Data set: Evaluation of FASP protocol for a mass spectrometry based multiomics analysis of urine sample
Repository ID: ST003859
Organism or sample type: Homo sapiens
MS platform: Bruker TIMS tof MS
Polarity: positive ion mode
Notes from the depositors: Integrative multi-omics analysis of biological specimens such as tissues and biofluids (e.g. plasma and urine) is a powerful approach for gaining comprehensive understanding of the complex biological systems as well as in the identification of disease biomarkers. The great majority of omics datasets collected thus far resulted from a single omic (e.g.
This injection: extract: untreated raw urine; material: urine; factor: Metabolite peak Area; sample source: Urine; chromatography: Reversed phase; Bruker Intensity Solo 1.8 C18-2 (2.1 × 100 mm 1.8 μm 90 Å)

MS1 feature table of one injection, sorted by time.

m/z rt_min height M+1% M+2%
354.222 8.91 3.3e3 33 -
563.238 8.92 7.4e3 33 -
363.211 8.92 5.9e3 33 -
219.171 8.92 3.4e3 20 -
513.291 8.92 3.3e3 40 -
311.196 8.92 3.1e3 - -
279.155 8.92 2.9e3 - -
334.198 8.92 2.8e3 - -
433.200 8.92 2.7e3 - -
505.235 8.92 2.6e3 34 -
466.309 8.92 2.1e3 - -
317.206 8.92 2.0e3 - -
541.256 8.93 4.5e3 34 -
558.281 8.93 4.3e3 34 19
221.150 8.93 3.0e3 - -
477.166 8.93 2.6e3 - -
435.192 8.93 2.4e3 45 -
257.171 8.93 2.3e3 - -
472.211 8.93 2.1e3 - -
430.288 8.93 1.8e3 34 -
255.192 8.93 1.8e3 - -
510.226 8.93 1.7e3 - -
415.189 8.94 3.3e3 33 -
299.196 8.94 2.7e3 - -
345.183 8.95 3.9e3 25 -
476.182 8.95 1.8e3 - -
414.330 8.96 7.8e3 34 -
320.144 8.96 6.2e3 22 -
203.067 8.96 2.6e3 - -
250.213 8.96 2.4e3 - -
253.191 8.96 1.9e3 - -
525.261 8.97 9.2e3 37 -
565.253 8.97 7.8e3 30 -
507.251 8.97 7.7e3 31 -
505.200 8.97 6.4e3 30 -
489.241 8.97 4.4e3 33 -
367.241 8.97 3.8e3 22 -
271.201 8.97 3.6e3 - -
289.212 8.97 2.1e3 - -
292.188 8.98 5.4e3 18 -
492.125 8.98 4.8e3 36 -
527.181 8.98 1.9e3 - -
450.226 8.99 1.9e3 - -
455.182 9.00 4.5e3 - -
253.140 9.00 2.7e3 - -
373.141 9.00 2.1e3 - -
227.137 9.00 2.0e3 - -
397.180 9.00 1.9e3 32 -
325.122 9.00 1.9e3 - -
307.197 9.01 8.3e3 18 -
483.226 9.01 7.9e3 29 -
217.155 9.01 2.0e3 - -
343.133 9.02 6.7e3 17 -
420.180 9.02 4.8e3 34 -
167.104 9.02 4.2e3 11 -
249.108 9.02 3.9e3 - -
259.093 9.02 3.9e3 23 -
511.246 9.02 3.8e3 42 -
326.191 9.02 2.8e3 35 -
463.185 9.02 2.6e3 - -
307.111 9.02 2.2e3 - -
149.094 9.02 2.0e3 - -
267.118 9.03 9.1e3 14 -
271.161 9.03 8.1e3 - -
468.216 9.03 4.1e3 29 -
237.145 9.03 3.0e3 - -
130.048 9.03 2.7e3 - -
254.136 9.03 1.9e3 - -
335.216 9.03 1.9e3 - -
435.122 9.04 3.6e3 31 17
293.142 9.04 2.4e3 - -
383.091 9.05 2.0e3 - -
201.124 9.06 1.9e3 - -
233.150 9.07 2.2e3 - -
360.269 9.07 2.2e3 - -
130.063 9.07 1.9e3 - -
404.294 9.07 1.9e3 - -
487.169 9.07 1.7e3 - -
524.241 9.08 5.2e3 - -
644.271 9.08 3.7e3 36 -
317.241 9.09 3.0e3 - -
226.140 9.09 2.3e3 - -
219.098 9.09 2.1e3 - -
344.238 9.10 9.5e3 23 -
463.150 9.10 2.2e3 - -
250.107 9.10 1.9e3 - -
571.313 9.10 1.8e3 - -
299.232 9.11 4.4e3 30 -
281.222 9.11 3.8e3 - -
533.264 9.11 3.5e3 39 -
265.139 9.11 2.6e3 - -
151.073 9.11 2.0e3 - -
486.166 9.12 5.2e3 - -
257.149 9.12 3.0e3 35 -
504.273 9.13 9.4e3 30 6
491.256 9.13 4.4e3 31 -
205.156 9.13 4.4e3 21 -
81.069 9.13 2.6e3 - -
363.174 9.13 1.9e3 - -
435.216 9.14 9.7e3 23 7
